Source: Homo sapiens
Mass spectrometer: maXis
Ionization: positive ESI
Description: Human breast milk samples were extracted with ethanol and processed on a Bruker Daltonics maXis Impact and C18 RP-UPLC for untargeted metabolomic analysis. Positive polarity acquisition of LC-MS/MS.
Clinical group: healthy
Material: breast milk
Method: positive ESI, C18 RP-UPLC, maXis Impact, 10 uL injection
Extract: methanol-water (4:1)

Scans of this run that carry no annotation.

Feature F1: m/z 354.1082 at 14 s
<pre>
245.0519 / 999
263.0601 / 625
143.0201 / 379
169.0316 / 288
185.0286 / 288
187.0432 / 265
221.0486 / 241
347.0777 / 235
246.0605 / 203
173.0279 / 178
203.0465 / 168
247.0554 / 161
163.0415 / 152
145.0341 / 147
287.0666 / 142
137.0296 / 139
227.0352 / 130
85.0291 / 127
257.0492 / 125
183.0492 / 117
197.0284 / 117
170.0357 / 113
</pre>

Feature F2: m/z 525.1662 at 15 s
<pre>
184.0729 / 999
354.1066 / 731
305.0722 / 680
263.0613 / 630
183.0497 / 599
264.0748 / 413
365.0932 / 406
345.1028 / 396
245.0539 / 365
366.0932 / 298
174.0458 / 288
175.0440 / 273
336.0952 / 255
255.0726 / 234
287.0587 / 221
203.0386 / 217
381.0809 / 217
355.1093 / 197
246.0504 / 196
306.0746 / 187
192.0555 / 184
383.1058 / 184
</pre>

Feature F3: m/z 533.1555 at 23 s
<pre>
362.0966 / 999
353.0907 / 495
191.0382 / 469
272.0647 / 448
281.0682 / 269
263.0606 / 259
321.0490 / 237
182.0336 / 225
200.0443 / 177
344.0862 / 121
279.0371 / 111
363.0987 / 84
242.0541 / 81
261.0283 / 72
332.0856 / 69
381.0696 / 50
363.0570 / 43
354.0943 / 43
254.0555 / 39
161.0282 / 39
302.0737 / 37
251.0561 / 35
</pre>

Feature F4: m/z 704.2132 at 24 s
<pre>
365.1051 / 999
362.0960 / 225
163.0602 / 113
366.1089 / 62
325.1122 / 46
145.0494 / 36
353.0912 / 33
272.0651 / 18
281.0707 / 18
363.1007 / 18
343.1242 / 14
</pre>

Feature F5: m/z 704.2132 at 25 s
<pre>
365.1054 / 999
362.0967 / 256
163.0603 / 112
366.1089 / 60
325.1126 / 49
353.0917 / 45
145.0502 / 40
363.0990 / 22
272.0656 / 21
343.1240 / 19
281.0716 / 15
127.0395 / 11
263.0589 / 10
</pre>

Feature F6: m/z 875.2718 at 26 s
<pre>
362.0971 / 999
533.1536 / 107
363.0966 / 73
533.6550 / 47
353.0911 / 41
364.0963 / 28
272.0650 / 14
281.0700 / 14
534.1538 / 10
</pre>

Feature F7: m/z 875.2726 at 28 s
<pre>
362.0970 / 999
533.1542 / 142
363.1004 / 95
533.6589 / 53
353.0912 / 40
534.1525 / 16
364.0938 / 14
</pre>

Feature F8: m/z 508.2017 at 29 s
<pre>
120.0812 / 999
166.0864 / 826
121.0838 / 105
167.0894 / 74
365.1047 / 66
149.0602 / 56
127.0389 / 47
103.0543 / 46
204.0851 / 38
145.0500 / 35
264.0673 / 34
131.0513 / 34
163.0614 / 19
119.0758 / 15
277.0051 / 15
432.5235 / 14
145.0716 / 14
168.1022 / 13
126.0557 / 12
86.0346 / 12
101.0624 / 12
245.0332 / 11
</pre>

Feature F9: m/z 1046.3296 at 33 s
<pre>
362.0966 / 999
533.1528 / 635
533.6518 / 264
365.1035 / 210
534.1564 / 150
363.0975 / 131
325.1135 / 107
343.1237 / 107
163.0585 / 79
353.0935 / 47
360.1491 / 26
704.7111 / 24
534.6487 / 23
326.1198 / 22
364.0940 / 21
366.1363 / 18
705.2154 / 17
366.1086 / 17
344.1314 / 17
145.0488 / 16
204.0889 / 15
533.5641 / 13
</pre>

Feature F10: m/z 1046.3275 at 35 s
<pre>
362.0957 / 999
533.1531 / 425
365.1064 / 199
533.6575 / 164
363.0986 / 118
534.1542 / 116
325.1168 / 88
163.0608 / 71
534.6614 / 42
343.1246 / 40
360.1472 / 30
364.0932 / 29
704.2177 / 22
353.0953 / 19
145.0509 / 18
702.2348 / 17
327.1214 / 16
200.0506 / 12
534.3477 / 12
366.1055 / 11
85.0287 / 11
467.1212 / 10
</pre>

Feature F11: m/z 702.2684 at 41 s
<pre>
362.0974 / 999
163.0604 / 431
365.1046 / 200
325.1126 / 155
353.0909 / 122
145.0499 / 115
272.0658 / 95
363.1011 / 76
343.1252 / 62
281.0720 / 59
263.0607 / 56
127.0400 / 44
344.0863 / 28
326.1135 / 21
164.0606 / 21
321.0491 / 20
200.0424 / 20
357.2082 / 20
254.0556 / 16
365.2033 / 15
364.0893 / 15
261.0229 / 14
</pre>

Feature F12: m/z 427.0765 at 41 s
<pre>
279.0397 / 999
261.0251 / 456
237.0307 / 299
189.0074 / 257
201.0084 / 217
262.0300 / 173
213.0062 / 157
159.0054 / 115
185.0096 / 90
177.0086 / 83
183.0089 / 78
140.9826 / 77
194.9949 / 77
152.9935 / 75
168.0051 / 74
255.0406 / 71
280.0400 / 71
366.1054 / 70
124.9892 / 69
263.0619 / 67
170.9985 / 66
219.0158 / 65
</pre>

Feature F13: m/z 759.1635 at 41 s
<pre>
483.1010 / 999
435.0558 / 725
321.0473 / 581
603.1409 / 386
279.0409 / 364
417.0491 / 341
484.1063 / 306
437.0538 / 228
604.1550 / 180
261.0253 / 131
365.0952 / 103
418.0443 / 97
388.0232 / 92
322.0514 / 81
394.0782 / 81
437.4973 / 78
136.0414 / 72
444.0670 / 72
393.0715 / 72
186.0760 / 71
349.0460 / 70
316.9914 / 66
</pre>

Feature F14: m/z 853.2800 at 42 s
<pre>
511.1638 / 999
512.1688 / 205
204.0883 / 158
365.1035 / 93
138.0563 / 75
168.0639 / 59
186.0835 / 57
366.1387 / 34
350.1428 / 29
483.1036 / 29
253.0343 / 27
367.1494 / 26
308.9807 / 25
393.0695 / 25
187.0723 / 25
480.1737 / 22
441.0931 / 22
528.5086 / 22
603.1467 / 21
537.0394 / 21
513.1486 / 20
397.0421 / 20
</pre>

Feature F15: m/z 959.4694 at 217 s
<pre>
286.1766 / 999
183.1504 / 287
211.1435 / 269
287.1811 / 152
385.2435 / 66
189.1206 / 55
858.3960 / 49
858.9001 / 46
184.1528 / 44
859.4004 / 38
858.6566 / 37
288.1842 / 36
729.3700 / 35
830.6250 / 34
930.4155 / 27
888.1741 / 27
787.6077 / 27
143.1160 / 26
787.8687 / 25
826.3687 / 23
284.1614 / 22
788.3701 / 21
</pre>

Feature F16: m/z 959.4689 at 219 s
<pre>
286.1763 / 999
211.1441 / 365
183.1497 / 331
287.1802 / 165
189.1235 / 120
385.2425 / 70
858.8986 / 58
858.3976 / 56
826.3715 / 50
143.1187 / 50
729.3489 / 48
184.1531 / 44
686.4083 / 39
830.1343 / 36
270.1469 / 33
859.4008 / 30
433.6814 / 30
190.1251 / 29
459.7108 / 28
888.4552 / 28
749.3123 / 27
286.2538 / 26
</pre>

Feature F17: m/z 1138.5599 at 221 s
<pre>
286.1764 / 999
183.1499 / 366
211.1438 / 294
233.0807 / 157
261.1595 / 136
1002.4550 / 117
1138.5564 / 101
1111.5225 / 98
681.8287 / 92
337.1019 / 91
1038.2719 / 91
287.1878 / 89
332.2039 / 88
1067.4940 / 84
1111.5836 / 79
1014.2209 / 77
186.0720 / 72
518.2644 / 72
189.1228 / 70
666.3245 / 69
589.6514 / 68
251.0640 / 67
</pre>

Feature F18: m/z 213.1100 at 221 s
<pre>
105.0343 / 999
149.0591 / 387
150.0613 / 191
118.9992 / 139
106.0348 / 129
98.9750 / 96
107.0410 / 73
137.0130 / 73
101.9529 / 73
156.9279 / 61
190.9698 / 60
139.0694 / 59
181.0405 / 58
156.9669 / 58
105.0706 / 52
</pre>

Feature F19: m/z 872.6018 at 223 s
<pre>
286.1751 / 999
157.1342 / 413
183.1493 / 309
211.1441 / 255
244.0905 / 194
287.1795 / 164
185.1275 / 159
189.1224 / 110
521.7839 / 88
129.1057 / 82
227.0665 / 79
212.1463 / 73
714.3828 / 62
86.0985 / 57
366.1670 / 45
843.4429 / 42
226.0830 / 41
138.0568 / 41
313.1865 / 41
158.1362 / 39
155.1168 / 38
280.1111 / 37
</pre>

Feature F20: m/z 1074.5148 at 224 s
<pre>
286.1767 / 999
287.1786 / 308
211.1429 / 209
183.1486 / 148
385.2459 / 125
189.1232 / 92
978.8024 / 89
939.7699 / 80
940.0994 / 69
945.7828 / 55
980.1290 / 54
288.1859 / 45
212.1429 / 44
189.1536 / 42
812.6860 / 42
940.7667 / 39
902.1081 / 38
386.2422 / 37
940.4500 / 36
642.8695 / 36
905.3688 / 35
644.0132 / 35
</pre>

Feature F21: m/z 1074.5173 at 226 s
<pre>
286.1764 / 999
183.1474 / 269
211.1413 / 224
287.1806 / 221
385.2479 / 173
979.1248 / 148
940.0963 / 109
846.0533 / 102
946.4267 / 89
812.3587 / 81
978.7874 / 78
940.4254 / 67
985.3535 / 65
505.2569 / 64
775.2677 / 61
366.1374 / 57
888.3864 / 56
902.4233 / 54
189.1188 / 53
902.0208 / 53
1049.1422 / 51
881.4468 / 49
</pre>

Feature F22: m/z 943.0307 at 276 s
<pre>
354.1785 / 999
185.1662 / 728
213.1584 / 672
226.1173 / 586
183.1484 / 558
310.2118 / 553
453.2444 / 550
552.3111 / 528
426.2329 / 489
205.1176 / 441
280.1643 / 424
211.1427 / 415
933.5107 / 401
862.4799 / 365
169.1332 / 360
448.2266 / 323
663.3839 / 297
325.1861 / 295
261.1219 / 283
863.4824 / 265
136.0784 / 256
298.1714 / 247
</pre>

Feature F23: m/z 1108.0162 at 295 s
<pre>
345.1758 / 999
226.1201 / 542
436.2565 / 217
555.3168 / 180
327.1703 / 155
780.4348 / 135
211.1481 / 110
198.1241 / 109
781.4293 / 105
183.1526 / 102
346.1802 / 99
230.1198 / 98
1016.1162 / 85
598.2944 / 83
353.2161 / 68
101.0704 / 65
507.2357 / 63
753.4548 / 63
229.1285 / 63
184.1615 / 62
328.1530 / 62
323.1764 / 61
</pre>

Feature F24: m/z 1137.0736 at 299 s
<pre>
226.1182 / 999
211.1438 / 535
183.1493 / 424
323.1728 / 304
453.2414 / 256
697.3671 / 234
776.4657 / 206
198.1233 / 202
282.1857 / 202
436.2602 / 186
169.1329 / 186
598.3043 / 179
110.0734 / 157
367.2321 / 155
566.3226 / 148
480.3182 / 145
579.3079 / 137
260.1049 / 133
136.0766 / 126
533.3008 / 126
511.2903 / 120
473.2349 / 120
</pre>

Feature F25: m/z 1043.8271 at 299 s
<pre>
226.1170 / 999
211.1450 / 483
183.1482 / 480
217.1344 / 261
436.2538 / 246
198.1238 / 208
323.1715 / 207
453.2476 / 186
578.2952 / 180
511.2867 / 165
169.0977 / 157
169.1321 / 156
282.1819 / 155
598.3035 / 152
327.1646 / 147
245.1299 / 147
339.2001 / 141
340.1659 / 139
226.1582 / 139
354.1756 / 139
410.2356 / 138
566.3256 / 134
</pre>

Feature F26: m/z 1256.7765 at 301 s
<pre>
226.1185 / 999
436.2572 / 397
183.1501 / 317
268.1652 / 281
211.1445 / 280
136.0790 / 274
227.1188 / 259
578.3013 / 257
245.1240 / 254
473.2401 / 229
422.2342 / 225
120.0809 / 174
410.2334 / 170
325.1813 / 169
598.3005 / 165
323.1698 / 161
453.2472 / 144
566.3237 / 141
437.2104 / 137
1143.6617 / 133
624.3555 / 132
411.2468 / 131
</pre>

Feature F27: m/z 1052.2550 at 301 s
<pre>
226.1183 / 999
183.1477 / 387
211.1451 / 351
436.2602 / 225
453.2435 / 178
198.1257 / 169
197.1285 / 167
323.1707 / 156
257.1233 / 151
697.3630 / 151
227.1226 / 150
115.0873 / 131
624.3756 / 124
598.2960 / 124
550.3315 / 120
268.1590 / 119
511.2862 / 118
282.1810 / 116
354.1749 / 116
227.1024 / 114
309.1551 / 112
318.1446 / 112
</pre>

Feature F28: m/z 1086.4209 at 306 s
<pre>
226.1183 / 999
211.1443 / 400
198.1231 / 384
183.1490 / 319
136.0750 / 281
436.2549 / 262
354.1796 / 190
777.4662 / 190
578.3011 / 187
227.1193 / 181
440.2516 / 179
324.2266 / 167
480.3145 / 166
203.1219 / 165
268.1669 / 156
515.7709 / 155
862.4699 / 149
144.0695 / 148
1083.5251 / 143
473.2381 / 136
905.4791 / 133
239.1131 / 133
</pre>

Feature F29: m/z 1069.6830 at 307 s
<pre>
226.1191 / 999
183.1492 / 418
211.1439 / 403
323.1713 / 390
198.1232 / 378
511.2843 / 308
327.1656 / 258
354.1759 / 252
436.2583 / 238
624.3760 / 234
507.2216 / 220
422.2389 / 184
1059.6248 / 184
115.0859 / 182
309.1522 / 175
598.3076 / 175
697.3743 / 173
753.4393 / 172
574.8318 / 172
226.1528 / 169
169.1331 / 167
640.3762 / 164
</pre>

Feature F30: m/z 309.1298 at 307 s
<pre>
309.1304 / 999
219.0927 / 116
120.9943 / 98
132.0237 / 85
131.0018 / 81
218.8773 / 80
183.0672 / 76
187.9943 / 73
225.0076 / 73
171.0331 / 72
170.9647 / 68
241.0705 / 55
205.0880 / 55
146.9940 / 54
176.1456 / 54
145.0978 / 53
229.0684 / 53
250.9445 / 52
</pre>

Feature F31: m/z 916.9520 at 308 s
<pre>
226.1191 / 999
211.1433 / 416
183.1492 / 326
624.3726 / 318
436.2545 / 307
323.1699 / 282
354.1768 / 280
198.1234 / 255
217.1357 / 220
697.3661 / 215
453.2421 / 205
252.1106 / 195
110.0725 / 179
777.4257 / 177
226.1492 / 176
640.3735 / 171
484.2506 / 169
227.1238 / 167
511.2894 / 162
101.0706 / 157
640.8820 / 155
212.1474 / 151
</pre>

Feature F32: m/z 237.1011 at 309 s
<pre>
237.0990 / 999
219.0880 / 287
201.0772 / 209
183.0662 / 122
184.0785 / 81
173.0559 / 59
165.0095 / 48
117.9995 / 46
110.9717 / 45
195.0590 / 45
109.0674 / 45
219.8735 / 42
161.9611 / 41
206.9634 / 39
131.0010 / 37
203.0770 / 35
134.1048 / 35
149.0266 / 34
105.0303 / 34
220.1247 / 33
134.9968 / 32
</pre>

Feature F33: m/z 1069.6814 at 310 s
<pre>
226.1175 / 999
183.1503 / 446
211.1435 / 317
323.1693 / 298
511.2811 / 267
436.2519 / 242
598.3070 / 231
354.1765 / 221
198.1221 / 192
640.3759 / 186
624.3638 / 174
572.3202 / 169
453.2455 / 167
470.2435 / 164
101.0735 / 163
440.2495 / 161
327.1706 / 153
197.1272 / 152
294.1798 / 151
227.1176 / 148
507.2197 / 147
203.1239 / 140
</pre>

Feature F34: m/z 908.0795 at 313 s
<pre>
226.1207 / 999
183.1493 / 555
211.1447 / 335
198.1268 / 317
110.0732 / 289
197.1307 / 230
436.2563 / 215
226.1542 / 208
169.1327 / 207
354.1719 / 194
453.2457 / 191
511.2852 / 181
233.1272 / 180
261.1192 / 176
120.0814 / 168
203.1251 / 167
624.3692 / 164
155.1199 / 163
325.1906 / 155
598.3022 / 155
533.3102 / 150
136.0749 / 147
</pre>

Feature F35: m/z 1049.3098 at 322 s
<pre>
226.1188 / 999
183.1506 / 442
211.1426 / 426
226.1530 / 285
198.1249 / 278
323.1700 / 260
354.1774 / 254
453.2516 / 244
388.1685 / 239
120.0805 / 219
436.2547 / 196
598.3007 / 191
712.3949 / 177
812.4344 / 173
947.5405 / 166
197.1321 / 164
169.1327 / 163
507.2239 / 151
456.2792 / 149
511.2896 / 149
340.1573 / 148
604.8373 / 147
</pre>

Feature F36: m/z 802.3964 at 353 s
<pre>
337.2733 / 999
220.0347 / 182
338.2821 / 146
556.3044 / 100
586.3055 / 90
466.1236 / 76
184.0713 / 58
495.4190 / 54
250.0464 / 52
286.0683 / 50
600.9915 / 48
558.3124 / 47
268.0746 / 46
315.0709 / 44
337.0916 / 44
578.5513 / 43
615.0272 / 42
152.0737 / 42
495.5551 / 42
721.1431 / 42
463.0310 / 40
417.9806 / 40
</pre>

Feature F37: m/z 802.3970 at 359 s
<pre>
556.3004 / 999
337.2725 / 997
557.2993 / 292
152.0709 / 285
338.2726 / 268
140.0719 / 262
538.2976 / 234
294.0734 / 184
586.3146 / 176
220.0354 / 166
170.0828 / 120
539.2841 / 114
604.3328 / 86
558.3057 / 77
766.3810 / 77
784.4003 / 71
295.0785 / 69
188.0891 / 62
368.1530 / 61
386.1621 / 60
767.3821 / 59
122.0590 / 53
</pre>

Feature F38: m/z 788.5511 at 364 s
<pre>
603.5302 / 999
184.0707 / 474
604.5417 / 257
605.5546 / 161
185.0768 / 138
267.2637 / 118
583.1536 / 90
649.6558 / 90
419.9488 / 77
328.1619 / 77
416.1959 / 75
443.0570 / 73
113.0975 / 72
341.3074 / 72
665.0137 / 65
356.0211 / 64
437.0734 / 64
264.2566 / 64
507.0235 / 63
443.0943 / 62
706.0116 / 59
211.1442 / 58
</pre>

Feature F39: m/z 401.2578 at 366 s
<pre>
265.1317 / 999
247.1207 / 570
229.1108 / 193
266.1365 / 108
211.1015 / 94
283.1420 / 76
249.1567 / 64
248.1247 / 41
247.0803 / 34
230.1124 / 29
284.1440 / 27
267.1312 / 21
265.1790 / 15
385.3064 / 14
212.1160 / 13
325.1674 / 11
385.2754 / 11
233.1060 / 11
</pre>

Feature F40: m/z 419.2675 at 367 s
<pre>
265.1317 / 999
247.1219 / 608
229.1107 / 182
211.0999 / 137
283.1416 / 118
266.1359 / 93
248.1256 / 63
419.2670 / 42
267.1340 / 24
401.2589 / 22
212.1032 / 18
284.1529 / 14
383.2431 / 14
249.1187 / 10
</pre>

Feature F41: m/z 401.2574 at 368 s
<pre>
265.1331 / 999
247.1216 / 634
229.1142 / 189
283.1412 / 142
211.0999 / 126
266.1342 / 85
248.1251 / 58
249.1560 / 37
250.1567 / 31
230.1151 / 28
284.1474 / 24
355.2106 / 19
251.1650 / 17
212.1065 / 15
233.1063 / 15
247.0751 / 15
249.1176 / 15
147.0333 / 14
267.1416 / 14
327.1788 / 14
351.9813 / 13
230.9119 / 13
</pre>

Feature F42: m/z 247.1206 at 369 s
<pre>
247.1225 / 999
229.1094 / 683
211.1015 / 324
212.1066 / 173
190.9633 / 143
143.0483 / 121
166.0527 / 115
187.0318 / 114
131.0551 / 113
169.0541 / 101
229.0736 / 98
152.9896 / 96
157.0480 / 95
</pre>

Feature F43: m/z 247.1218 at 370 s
<pre>
211.1025 / 999
247.1227 / 879
229.1104 / 638
161.0723 / 256
129.0235 / 245
203.1517 / 227
112.9927 / 207
139.0092 / 205
187.0575 / 198
176.0535 / 191
151.0290 / 168
147.0388 / 159
223.9076 / 157
159.1141 / 152
236.9122 / 145
165.1133 / 138
</pre>

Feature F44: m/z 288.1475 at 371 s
<pre>
265.1322 / 999
247.1221 / 876
229.1093 / 315
266.1361 / 211
263.0907 / 201
211.1024 / 162
233.1071 / 113
283.1451 / 109
185.1544 / 99
267.1407 / 79
104.9902 / 75
189.0511 / 74
243.0611 / 72
249.1101 / 72
116.9714 / 70
215.1917 / 68
247.1658 / 66
249.0711 / 64
98.9586 / 63
132.0791 / 63
212.1030 / 63
282.0608 / 62
</pre>

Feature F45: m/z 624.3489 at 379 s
<pre>
622.0284 / 999
540.0057 / 139
477.9901 / 65
558.0163 / 46
337.2725 / 42
541.0090 / 29
393.9702 / 28
475.9917 / 28
455.9889 / 24
415.9705 / 19
413.9752 / 19
331.9505 / 15
351.9595 / 13
559.0184 / 12
289.9445 / 12
552.3066 / 11
338.2737 / 11
</pre>

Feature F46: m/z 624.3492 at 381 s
<pre>
622.0283 / 999
540.0058 / 141
477.9900 / 54
558.0146 / 44
393.9707 / 37
475.9920 / 30
455.9860 / 30
415.9725 / 23
413.9799 / 21
289.9434 / 14
275.1545 / 14
337.2711 / 12
373.9588 / 12
541.0121 / 12
478.9883 / 12
331.9560 / 11
329.9604 / 10
</pre>

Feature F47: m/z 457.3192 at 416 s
<pre>
275.1528 / 999
293.1635 / 423
257.1414 / 270
239.1331 / 139
276.1556 / 111
294.1648 / 64
311.1732 / 49
277.1857 / 47
258.1457 / 44
240.1311 / 19
277.1510 / 18
278.1887 / 11
</pre>

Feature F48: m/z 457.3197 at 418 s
<pre>
275.1526 / 999
293.1636 / 397
257.1432 / 169
239.1314 / 159
276.1545 / 131
311.1740 / 54
277.1854 / 49
294.1671 / 40
258.1461 / 30
277.1561 / 26
240.1337 / 23
298.1742 / 18
278.1904 / 13
</pre>

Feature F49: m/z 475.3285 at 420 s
<pre>
275.1518 / 999
293.1640 / 389
257.1425 / 202
276.1561 / 103
239.1309 / 95
258.1429 / 39
294.1685 / 37
312.1741 / 23
295.1692 / 21
311.1709 / 21
167.0202 / 20
240.1282 / 20
298.1699 / 18
435.1656 / 17
439.3108 / 16
91.0001 / 16
318.9820 / 15
415.9229 / 13
316.1780 / 12
174.9878 / 12
216.9747 / 12
277.1494 / 12
</pre>

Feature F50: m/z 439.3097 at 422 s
<pre>
275.1526 / 999
293.1618 / 528
257.1416 / 310
239.1326 / 205
311.1819 / 95
276.1528 / 57
240.1387 / 31
239.9225 / 29
273.1419 / 29
161.0080 / 26
217.0761 / 26
216.0609 / 25
89.9079 / 25
340.1886 / 25
174.9986 / 24
175.0657 / 23
158.9952 / 23
316.8763 / 22
257.0804 / 21
258.1464 / 21
205.9406 / 21
312.1724 / 21
</pre>

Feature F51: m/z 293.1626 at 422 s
<pre>
275.1524 / 999
293.1630 / 357
257.1401 / 146
239.1321 / 88
276.1549 / 88
240.1346 / 56
93.0809 / 30
277.1498 / 29
266.1397 / 25
129.0642 / 24
291.1891 / 24
273.1367 / 23
258.1395 / 22
172.9550 / 21
165.1079 / 21
217.0535 / 21
191.0939 / 20
145.1021 / 18
191.0596 / 18
269.0887 / 18
168.0380 / 17
178.9738 / 17
</pre>

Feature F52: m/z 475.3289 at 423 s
<pre>
275.1546 / 999
293.1634 / 480
257.1425 / 261
276.1525 / 165
239.1325 / 157
311.1737 / 73
240.1386 / 38
457.3131 / 32
283.2530 / 30
293.0788 / 26
322.2118 / 25
277.1454 / 24
258.1448 / 23
247.2211 / 22
193.9969 / 22
294.1729 / 22
230.9073 / 21
442.1607 / 21
257.0977 / 20
255.9993 / 19
350.1593 / 19
441.7980 / 19
</pre>

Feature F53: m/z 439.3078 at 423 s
<pre>
275.1518 / 999
293.1652 / 645
257.1411 / 200
239.1315 / 179
276.1540 / 179
294.1642 / 107
311.1666 / 48
201.1845 / 44
258.1543 / 39
109.0999 / 31
167.0213 / 31
160.9939 / 29
273.0458 / 29
286.0989 / 27
251.0659 / 25
266.8410 / 25
203.1033 / 24
231.0582 / 24
189.0024 / 24
210.9684 / 23
307.1223 / 23
239.0557 / 23
</pre>

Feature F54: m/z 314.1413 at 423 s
<pre>
275.1534 / 999
293.1645 / 407
239.1323 / 234
149.0602 / 168
257.1433 / 150
276.1545 / 148
269.0794 / 81
271.0954 / 80
157.0152 / 72
258.1433 / 72
311.1724 / 72
294.1768 / 63
93.0748 / 60
148.9866 / 54
174.9869 / 48
253.1012 / 48
273.1246 / 48
121.1001 / 47
205.0747 / 46
242.8598 / 45
287.0962 / 42
167.0547 / 42
</pre>

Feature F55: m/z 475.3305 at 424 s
<pre>
275.1519 / 999
293.1652 / 309
257.1426 / 257
239.1314 / 164
276.1564 / 102
277.1593 / 47
475.3286 / 41
311.1721 / 30
294.1734 / 24
473.3301 / 24
241.0761 / 24
293.1244 / 24
457.2102 / 21
294.2051 / 20
279.0988 / 20
408.2950 / 19
137.0934 / 19
439.3009 / 19
285.2399 / 18
258.1444 / 18
189.0187 / 18
201.0031 / 18
</pre>

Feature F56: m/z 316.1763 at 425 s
<pre>
275.1527 / 999
293.1639 / 437
257.1429 / 262
239.1301 / 223
294.1682 / 185
105.0343 / 99
149.0611 / 75
129.0734 / 56
276.1564 / 53
174.9919 / 51
255.1033 / 47
133.0006 / 45
115.0567 / 45
269.0795 / 45
176.8860 / 43
187.1761 / 43
89.9398 / 43
258.1419 / 41
149.0155 / 41
279.1420 / 41
187.0495 / 39
311.1833 / 37
</pre>

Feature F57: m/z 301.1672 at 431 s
<pre>
301.1676 / 999
283.1585 / 642
265.1502 / 212
266.1544 / 117
110.9755 / 63
128.9926 / 44
165.0104 / 43
111.0788 / 35
284.1646 / 32
179.0189 / 31
285.1859 / 31
179.0558 / 28
295.0960 / 28
293.1607 / 27
198.9963 / 27
286.1931 / 27
155.0433 / 26
130.9988 / 25
111.9949 / 25
208.1279 / 24
257.1488 / 24
285.2542 / 24
</pre>

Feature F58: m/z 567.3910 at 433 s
<pre>
303.1841 / 999
285.1730 / 466
301.1680 / 364
283.1588 / 305
304.1884 / 256
567.3905 / 251
321.2009 / 242
267.1632 / 87
359.2040 / 68
265.1448 / 65
339.2187 / 49
341.2201 / 38
305.1811 / 33
413.7505 / 31
477.2143 / 30
285.2424 / 29
321.1492 / 29
495.4063 / 28
441.2423 / 28
241.0819 / 28
242.1391 / 27
413.8104 / 26
</pre>

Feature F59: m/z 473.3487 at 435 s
<pre>
223.0493 / 999
303.1852 / 725
359.2110 / 719
322.2231 / 575
167.0248 / 498
473.3480 / 385
285.1737 / 381
217.1249 / 376
377.2248 / 253
131.0030 / 239
321.1921 / 220
304.1890 / 185
322.7285 / 185
360.2116 / 182
267.1622 / 178
211.2121 / 161
285.2441 / 144
112.0278 / 141
185.0341 / 131
149.0078 / 112
217.0921 / 104
307.1782 / 100
</pre>

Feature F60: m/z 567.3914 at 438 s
<pre>
303.1830 / 999
285.1726 / 289
301.1645 / 200
267.1610 / 188
304.1842 / 121
265.1521 / 109
302.1665 / 102
112.9923 / 87
283.1543 / 86
341.1987 / 77
567.3959 / 76
321.1939 / 73
284.1615 / 70
149.0204 / 57
286.1695 / 56
304.3270 / 54
329.2010 / 53
377.2108 / 49
357.2267 / 45
218.9797 / 44
339.2015 / 42
342.2046 / 41
</pre>

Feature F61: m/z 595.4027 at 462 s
<pre>
335.1896 / 999
317.1790 / 776
318.1825 / 162
336.1926 / 153
301.1997 / 25
337.1918 / 22
319.2136 / 19
353.1981 / 14
358.2026 / 11
</pre>

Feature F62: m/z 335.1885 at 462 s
<pre>
335.1891 / 999
317.1796 / 976
189.0045 / 208
318.1784 / 203
174.9921 / 170
140.9857 / 162
157.0181 / 138
333.1463 / 119
227.0958 / 115
142.9806 / 106
201.0129 / 100
128.9832 / 99
331.1366 / 93
156.9745 / 81
165.0237 / 80
237.0234 / 77
229.0650 / 75
176.9801 / 72
233.0227 / 72
175.0242 / 71
170.0199 / 70
167.0244 / 68
</pre>

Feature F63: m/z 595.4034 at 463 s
<pre>
335.1893 / 999
317.1768 / 764
336.1945 / 209
318.1819 / 161
337.1981 / 43
319.1800 / 35
301.2070 / 31
353.1924 / 31
329.1987 / 22
245.0086 / 19
125.0208 / 18
219.9971 / 17
317.2293 / 16
365.1032 / 16
315.1584 / 15
450.0096 / 15
245.1069 / 14
412.7827 / 13
417.3139 / 13
</pre>
